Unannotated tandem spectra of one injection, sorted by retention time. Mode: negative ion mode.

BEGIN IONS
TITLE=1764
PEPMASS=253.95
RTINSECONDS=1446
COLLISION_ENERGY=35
207.06 33
208.05 100
210.03 6
215.84 10
217.92 57
235.96 82
END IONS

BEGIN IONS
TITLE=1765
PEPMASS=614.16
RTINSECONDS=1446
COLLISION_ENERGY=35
468.03 32
567.96 76
570.49 100
596.35 41
END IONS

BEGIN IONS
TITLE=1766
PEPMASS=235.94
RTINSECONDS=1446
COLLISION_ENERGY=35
145.94 100
148.03 11
162.10 5
191.39 15
191.99 100
220.98 83
END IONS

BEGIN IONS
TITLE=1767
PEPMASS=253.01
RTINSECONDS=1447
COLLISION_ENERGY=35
206.98 100
END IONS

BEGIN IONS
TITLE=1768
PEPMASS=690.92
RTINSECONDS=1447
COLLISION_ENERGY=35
593.33 8
600.82 25
622.96 20
644.59 100
647.71 14
654.82 12
672.80 8
673.41 17
683.44 34
690.96 12
END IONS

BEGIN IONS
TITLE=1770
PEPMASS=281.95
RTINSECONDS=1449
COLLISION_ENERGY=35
235.90 100
245.99 4
END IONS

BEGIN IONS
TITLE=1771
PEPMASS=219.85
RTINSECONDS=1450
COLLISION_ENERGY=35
128.08 4
146.04 17
152.07 5
159.90 6
173.84 7
175.78 21
182.08 3
184.10 25
191.07 4
200.99 15
201.89 100
203.17 4
204.82 53
219.80 7
END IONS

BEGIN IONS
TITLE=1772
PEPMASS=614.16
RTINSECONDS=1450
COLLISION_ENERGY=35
305.16 11
415.15 20
504.21 32
545.98 44
553.17 29
566.68 34
567.85 54
569.68 100
570.96 28
590.75 52
595.67 25
605.89 16
606.87 23
608.29 14
END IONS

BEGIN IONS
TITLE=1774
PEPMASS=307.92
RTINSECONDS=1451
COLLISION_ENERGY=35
215.81 100
217.92 5
261.00 4
262.06 18
263.82 71
272.00 16
END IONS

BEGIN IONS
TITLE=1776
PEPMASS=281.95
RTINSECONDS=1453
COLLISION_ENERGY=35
235.98 100
245.89 7
END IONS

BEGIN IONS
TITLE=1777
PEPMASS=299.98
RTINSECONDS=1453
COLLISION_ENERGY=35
253.06 19
254.16 100
255.96 7
263.78 6
282.11 3
END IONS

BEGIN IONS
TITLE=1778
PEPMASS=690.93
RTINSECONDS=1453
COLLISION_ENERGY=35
571.01 90
602.98 14
637.46 100
644.62 50
649.09 25
653.65 29
661.90 49
664.01 19
672.43 37
675.67 23
END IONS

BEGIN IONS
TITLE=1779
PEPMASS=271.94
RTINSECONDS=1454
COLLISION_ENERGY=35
225.97 41
235.97 26
254.05 15
254.86 4
257.05 100
END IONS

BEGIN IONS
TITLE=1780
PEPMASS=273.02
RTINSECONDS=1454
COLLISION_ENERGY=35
180.97 5
227.09 100
229.02 5
255.16 4
258.02 13
END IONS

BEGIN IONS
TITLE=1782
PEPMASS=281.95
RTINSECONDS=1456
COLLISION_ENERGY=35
235.95 100
END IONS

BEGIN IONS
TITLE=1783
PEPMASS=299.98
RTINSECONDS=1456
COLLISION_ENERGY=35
211.01 4
232.17 3
253.16 24
254.01 100
256.20 4
262.01 7
281.07 3
282.04 13
END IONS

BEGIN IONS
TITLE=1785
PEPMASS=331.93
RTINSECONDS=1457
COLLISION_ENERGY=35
234.93 3
239.92 5
268.25 9
285.98 100
288.43 6
316.83 4
END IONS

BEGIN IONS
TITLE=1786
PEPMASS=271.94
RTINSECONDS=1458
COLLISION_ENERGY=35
225.93 54
236.06 19
253.96 13
255.12 6
256.93 100
END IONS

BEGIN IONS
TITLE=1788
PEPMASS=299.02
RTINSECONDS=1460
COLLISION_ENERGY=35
253.02 100
END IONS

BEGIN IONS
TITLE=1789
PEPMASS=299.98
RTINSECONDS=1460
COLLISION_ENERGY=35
253.10 20
254.03 100
256.00 6
264.06 3
271.95 5
282.04 8
END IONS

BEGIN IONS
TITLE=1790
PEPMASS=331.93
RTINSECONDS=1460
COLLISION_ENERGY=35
226.80 4
240.01 5
251.93 4
257.77 3
283.14 4
285.89 100
287.47 7
303.18 3
314.08 6
END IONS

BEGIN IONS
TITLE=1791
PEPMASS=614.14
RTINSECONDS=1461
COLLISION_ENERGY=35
338.14 8
429.11 18
501.70 33
508.82 24
546.08 100
567.80 15
568.79 6
569.63 8
577.52 27
586.43 27
596.09 6
600.02 13
604.76 12
END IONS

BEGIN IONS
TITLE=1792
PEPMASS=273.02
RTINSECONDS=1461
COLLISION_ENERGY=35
180.93 9
227.05 100
228.90 3
255.04 5
258.08 7
259.05 4
END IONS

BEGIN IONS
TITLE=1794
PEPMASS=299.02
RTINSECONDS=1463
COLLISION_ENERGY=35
253.06 100
END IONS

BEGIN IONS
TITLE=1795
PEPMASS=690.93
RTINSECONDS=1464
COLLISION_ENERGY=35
433.48 47
545.15 27
609.06 25
644.54 31
646.93 89
672.97 100
END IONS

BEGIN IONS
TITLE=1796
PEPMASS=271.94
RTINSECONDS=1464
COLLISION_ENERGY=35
225.91 37
236.02 37
254.07 12
255.09 12
257.06 100
END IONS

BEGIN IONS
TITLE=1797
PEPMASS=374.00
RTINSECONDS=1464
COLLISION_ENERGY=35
235.99 4
281.98 100
285.78 4
310.28 4
311.89 3
328.03 87
351.98 3
355.91 18
374.30 8
END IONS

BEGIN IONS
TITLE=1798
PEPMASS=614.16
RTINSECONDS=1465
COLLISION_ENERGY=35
539.67 46
550.90 26
567.08 11
569.03 14
569.82 22
582.84 42
591.38 100
594.81 22
596.03 15
596.77 39
613.80 16
END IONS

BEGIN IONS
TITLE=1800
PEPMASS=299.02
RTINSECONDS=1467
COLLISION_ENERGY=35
253.04 100
END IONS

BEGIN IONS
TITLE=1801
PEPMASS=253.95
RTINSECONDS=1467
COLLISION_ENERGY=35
139.03 4
156.19 4
207.05 63
208.00 100
216.13 25
217.92 75
235.98 96
239.21 3
END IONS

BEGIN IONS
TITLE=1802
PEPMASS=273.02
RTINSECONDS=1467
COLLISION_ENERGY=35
227.05 100
229.03 3
255.11 3
258.12 6
END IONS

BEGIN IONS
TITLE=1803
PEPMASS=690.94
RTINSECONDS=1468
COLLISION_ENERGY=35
506.09 17
616.85 23
644.66 100
653.00 33
690.77 35
END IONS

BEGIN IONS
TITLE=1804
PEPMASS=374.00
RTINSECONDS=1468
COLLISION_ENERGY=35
229.93 4
277.94 4
282.07 53
299.91 10
305.85 7
327.99 100
329.10 9
330.06 5
352.14 10
355.95 26
359.09 3
END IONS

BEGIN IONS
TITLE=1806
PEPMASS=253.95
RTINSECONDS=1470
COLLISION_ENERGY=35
207.03 39
208.05 100
209.18 7
209.95 5
215.95 14
217.86 53
235.94 47
END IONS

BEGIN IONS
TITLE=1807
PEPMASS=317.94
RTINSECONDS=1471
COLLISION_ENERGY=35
225.98 6
271.88 100
299.30 6
300.16 5
END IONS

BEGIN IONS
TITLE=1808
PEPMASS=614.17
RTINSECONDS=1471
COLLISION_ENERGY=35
508.90 18
518.41 22
530.47 100
542.87 15
566.11 37
569.05 20
570.12 15
594.65 45
595.65 50
597.11 14
598.80 11
END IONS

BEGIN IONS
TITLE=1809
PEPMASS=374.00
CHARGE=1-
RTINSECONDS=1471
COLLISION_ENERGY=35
235.94 10
271.89 13
282.00 63
328.02 100
336.49 7
355.91 49
358.96 10
END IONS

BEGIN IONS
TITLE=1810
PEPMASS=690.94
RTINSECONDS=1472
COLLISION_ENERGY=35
257.14 21
629.28 98
632.81 24
644.79 24
647.34 21
664.45 28
673.08 100
691.08 20
END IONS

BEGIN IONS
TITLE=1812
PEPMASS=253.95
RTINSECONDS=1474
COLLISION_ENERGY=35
164.16 4
207.09 32
208.05 100
209.42 11
210.19 9
215.95 10
217.96 73
235.95 82
239.09 3
253.96 7
END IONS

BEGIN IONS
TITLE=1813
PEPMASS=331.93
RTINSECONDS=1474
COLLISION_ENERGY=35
232.43 3
236.08 7
239.92 12
285.92 100
308.97 4
314.05 11
END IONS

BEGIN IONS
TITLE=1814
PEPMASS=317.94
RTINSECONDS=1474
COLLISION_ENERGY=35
221.97 4
225.85 6
271.98 100
273.89 7
299.50 7
300.20 4
END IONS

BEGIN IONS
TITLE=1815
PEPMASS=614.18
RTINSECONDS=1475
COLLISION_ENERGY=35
469.81 19
566.91 13
567.93 7
569.18 21
570.03 27
570.75 19
594.57 30
595.97 43
596.57 16
598.01 100
END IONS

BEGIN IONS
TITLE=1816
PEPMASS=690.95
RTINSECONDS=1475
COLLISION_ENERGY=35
603.03 22
614.95 35
622.40 20
644.84 10
646.35 10
654.10 13
675.19 4
681.44 27
682.41 100
END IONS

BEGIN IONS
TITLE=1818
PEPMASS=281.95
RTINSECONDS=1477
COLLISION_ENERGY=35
235.94 100
237.86 4
245.90 7
END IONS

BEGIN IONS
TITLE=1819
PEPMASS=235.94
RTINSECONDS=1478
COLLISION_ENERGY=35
145.85 96
147.92 19
191.91 100
221.03 82
END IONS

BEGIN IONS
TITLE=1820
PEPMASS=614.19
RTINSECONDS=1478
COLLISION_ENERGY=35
486.14 12
555.28 14
559.23 11
567.84 52
571.81 10
596.01 100
599.62 4
605.35 8
END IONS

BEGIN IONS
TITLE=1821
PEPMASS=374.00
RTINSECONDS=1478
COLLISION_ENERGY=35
281.85 38
299.01 4
305.94 4
320.58 3
327.99 100
356.03 17
358.95 8
359.90 3
END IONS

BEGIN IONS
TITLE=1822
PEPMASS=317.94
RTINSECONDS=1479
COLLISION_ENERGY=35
221.91 13
225.82 8
271.98 100
273.74 4
299.24 9
300.04 7
END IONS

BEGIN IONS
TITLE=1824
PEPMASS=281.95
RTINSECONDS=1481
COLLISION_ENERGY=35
235.99 100
238.05 3
END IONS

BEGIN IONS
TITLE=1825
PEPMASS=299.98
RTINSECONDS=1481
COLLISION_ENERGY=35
253.06 16
254.01 100
255.63 4
261.79 3
281.82 3
END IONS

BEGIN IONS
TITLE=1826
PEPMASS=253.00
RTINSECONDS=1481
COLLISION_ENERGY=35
207.03 100
END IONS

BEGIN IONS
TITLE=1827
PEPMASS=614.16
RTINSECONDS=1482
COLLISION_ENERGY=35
465.72 96
510.45 20
533.64 40
541.96 63
545.60 40
550.78 75
569.29 25
586.65 100
591.83 52
593.65 32
596.07 29
604.31 53
END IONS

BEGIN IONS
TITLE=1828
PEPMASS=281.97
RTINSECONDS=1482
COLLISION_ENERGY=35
236.02 100
237.92 5
END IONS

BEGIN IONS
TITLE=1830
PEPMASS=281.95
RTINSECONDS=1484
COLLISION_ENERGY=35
235.98 100
237.98 4
245.91 4
END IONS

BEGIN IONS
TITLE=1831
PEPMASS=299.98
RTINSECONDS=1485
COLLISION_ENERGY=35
207.00 4
253.01 26
254.07 100
256.05 5
281.16 5
281.95 9
END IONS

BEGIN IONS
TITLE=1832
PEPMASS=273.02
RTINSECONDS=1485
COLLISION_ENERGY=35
180.92 7
227.11 100
229.04 3
255.01 5
257.98 10
END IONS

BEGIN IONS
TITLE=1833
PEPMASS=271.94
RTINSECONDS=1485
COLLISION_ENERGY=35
225.34 8
226.02 34
228.03 3
236.03 18
253.85 14
254.97 7
256.90 100
END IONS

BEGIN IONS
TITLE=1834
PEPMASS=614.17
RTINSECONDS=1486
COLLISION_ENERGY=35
492.97 15
521.77 55
523.86 35
526.52 25
540.45 16
542.21 43
551.05 24
567.90 28
595.66 18
603.98 100
604.65 27
END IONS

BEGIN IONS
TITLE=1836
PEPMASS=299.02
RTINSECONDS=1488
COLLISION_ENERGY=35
252.99 100
END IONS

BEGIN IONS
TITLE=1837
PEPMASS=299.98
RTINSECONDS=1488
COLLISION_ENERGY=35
207.08 6
232.14 3
253.17 21
254.10 100
256.10 5
282.06 6
291.41 4
END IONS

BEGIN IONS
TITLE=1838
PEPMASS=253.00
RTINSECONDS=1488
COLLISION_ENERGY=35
207.00 100
209.09 5
END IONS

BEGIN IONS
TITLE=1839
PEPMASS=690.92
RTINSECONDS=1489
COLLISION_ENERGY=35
354.52 30
644.99 24
646.76 16
648.11 27
663.78 29
668.33 100
669.74 43
674.83 45
END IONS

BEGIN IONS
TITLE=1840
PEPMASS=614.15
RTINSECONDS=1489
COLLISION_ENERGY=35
308.80 12
553.00 31
568.02 100
570.08 13
577.32 20
578.31 44
579.54 3
595.72 17
596.88 13
604.05 17
605.29 30
END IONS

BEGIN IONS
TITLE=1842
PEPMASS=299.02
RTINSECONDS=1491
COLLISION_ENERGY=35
253.05 100
END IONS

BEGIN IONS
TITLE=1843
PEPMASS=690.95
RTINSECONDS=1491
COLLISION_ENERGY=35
593.47 35
644.54 39
646.30 11
648.21 100
663.58 38
681.95 53
END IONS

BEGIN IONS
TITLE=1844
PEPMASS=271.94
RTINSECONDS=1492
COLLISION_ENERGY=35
225.31 7
225.99 25
236.05 18
253.49 7
254.10 18
257.00 100
END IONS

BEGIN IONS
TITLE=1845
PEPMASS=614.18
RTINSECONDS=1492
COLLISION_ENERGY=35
482.07 16
546.80 14
568.26 19
570.03 33
585.39 100
586.00 10
592.31 6
595.75 76
596.41 5
604.63 10
END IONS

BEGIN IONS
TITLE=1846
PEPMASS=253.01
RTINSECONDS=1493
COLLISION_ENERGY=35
206.98 100
END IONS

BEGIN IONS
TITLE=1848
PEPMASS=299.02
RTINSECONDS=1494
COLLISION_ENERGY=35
253.03 100
END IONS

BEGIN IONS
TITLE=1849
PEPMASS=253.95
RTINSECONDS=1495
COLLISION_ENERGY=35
206.96 46
207.99 100
210.07 7
215.92 14
217.96 58
235.91 55
END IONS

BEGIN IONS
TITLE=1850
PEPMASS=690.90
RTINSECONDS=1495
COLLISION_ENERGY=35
608.84 9
622.66 12
644.88 53
646.51 35
647.91 14
653.60 100
669.03 10
671.07 7
673.02 54
673.87 13
677.79 11
END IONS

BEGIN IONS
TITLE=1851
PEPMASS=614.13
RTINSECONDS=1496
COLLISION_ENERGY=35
507.00 9
523.73 41
548.52 19
554.06 67
568.29 100
568.99 9
595.95 43
END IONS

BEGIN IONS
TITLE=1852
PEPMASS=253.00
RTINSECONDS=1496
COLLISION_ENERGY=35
206.97 100
END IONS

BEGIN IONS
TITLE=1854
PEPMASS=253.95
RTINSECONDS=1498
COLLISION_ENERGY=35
165.06 3
181.98 4
206.93 53
208.03 100
209.54 3
215.91 12
217.93 67
235.95 53
END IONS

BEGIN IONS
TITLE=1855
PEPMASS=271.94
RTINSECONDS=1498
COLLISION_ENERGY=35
184.12 4
225.90 37
235.95 21
254.01 19
255.14 10
256.91 100
END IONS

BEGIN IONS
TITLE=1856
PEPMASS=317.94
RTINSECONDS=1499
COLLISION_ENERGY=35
221.87 7
225.93 9
271.89 100
273.91 6
299.40 5
300.18 9
END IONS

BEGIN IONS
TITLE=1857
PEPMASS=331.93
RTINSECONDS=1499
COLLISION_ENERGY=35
228.99 3
239.84 8
285.98 100
287.76 4
322.94 4
END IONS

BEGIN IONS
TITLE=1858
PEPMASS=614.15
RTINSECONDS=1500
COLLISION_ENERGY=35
498.90 25
554.59 30
569.73 26
570.73 29
582.95 33
592.97 26
595.49 100
596.57 23
604.93 85
END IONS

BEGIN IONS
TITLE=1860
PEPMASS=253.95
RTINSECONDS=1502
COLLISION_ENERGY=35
207.18 43
208.04 100
209.56 12
215.95 9
217.88 58
235.92 67
END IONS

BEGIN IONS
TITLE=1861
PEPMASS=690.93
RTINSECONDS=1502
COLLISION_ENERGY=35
644.85 23
645.83 12
668.72 38
673.41 59
677.07 63
681.63 100
END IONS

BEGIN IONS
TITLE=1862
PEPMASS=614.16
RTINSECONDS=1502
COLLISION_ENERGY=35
456.99 17
546.17 33
568.05 100
568.83 46
569.86 62
571.07 16
577.94 8
582.38 20
583.28 32
590.76 62
596.68 33
END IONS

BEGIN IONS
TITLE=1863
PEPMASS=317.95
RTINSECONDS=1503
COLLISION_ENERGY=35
225.91 14
244.97 3
271.94 100
273.92 6
299.96 6
END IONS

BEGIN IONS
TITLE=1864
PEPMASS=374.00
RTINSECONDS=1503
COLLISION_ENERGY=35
216.06 4
280.18 4
281.99 68
286.18 6
327.89 100
329.88 7
350.41 4
355.23 7
355.91 20
359.10 3
374.06 10
END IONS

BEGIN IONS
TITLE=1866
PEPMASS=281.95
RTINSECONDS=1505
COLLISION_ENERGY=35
235.90 100
245.91 6
END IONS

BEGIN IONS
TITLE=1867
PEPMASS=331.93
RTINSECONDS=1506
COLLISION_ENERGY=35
285.86 100
296.08 6
312.97 3
323.49 5
END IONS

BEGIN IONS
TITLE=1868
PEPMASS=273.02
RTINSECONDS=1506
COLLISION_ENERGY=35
227.07 100
255.04 4
257.94 13
END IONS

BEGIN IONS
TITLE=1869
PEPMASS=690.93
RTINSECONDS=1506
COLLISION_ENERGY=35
394.20 10
542.27 15
606.83 9
623.93 100
644.91 51
648.67 21
667.89 30
669.02 46
672.60 88
691.12 51
END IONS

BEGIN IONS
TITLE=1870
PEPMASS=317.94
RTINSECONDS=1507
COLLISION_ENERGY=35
221.89 4
225.98 13
272.03 100
300.09 7
END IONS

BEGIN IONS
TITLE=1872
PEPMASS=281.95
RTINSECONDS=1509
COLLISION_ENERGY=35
235.93 100
238.02 5
245.98 4
END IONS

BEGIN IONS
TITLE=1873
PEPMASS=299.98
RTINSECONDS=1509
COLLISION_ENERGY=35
253.01 19
254.05 100
255.45 6
256.18 4
277.54 3
281.97 4
291.33 4
END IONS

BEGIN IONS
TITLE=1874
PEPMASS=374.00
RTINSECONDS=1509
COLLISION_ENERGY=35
282.05 73
327.95 100
330.07 3
339.49 13
343.88 4
355.96 8
356.92 11
359.02 5
END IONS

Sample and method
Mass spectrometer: LTQ-FT (Thermo Fisher Scientific)
Run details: blank injection
Project: LC-MS analysis of parsley
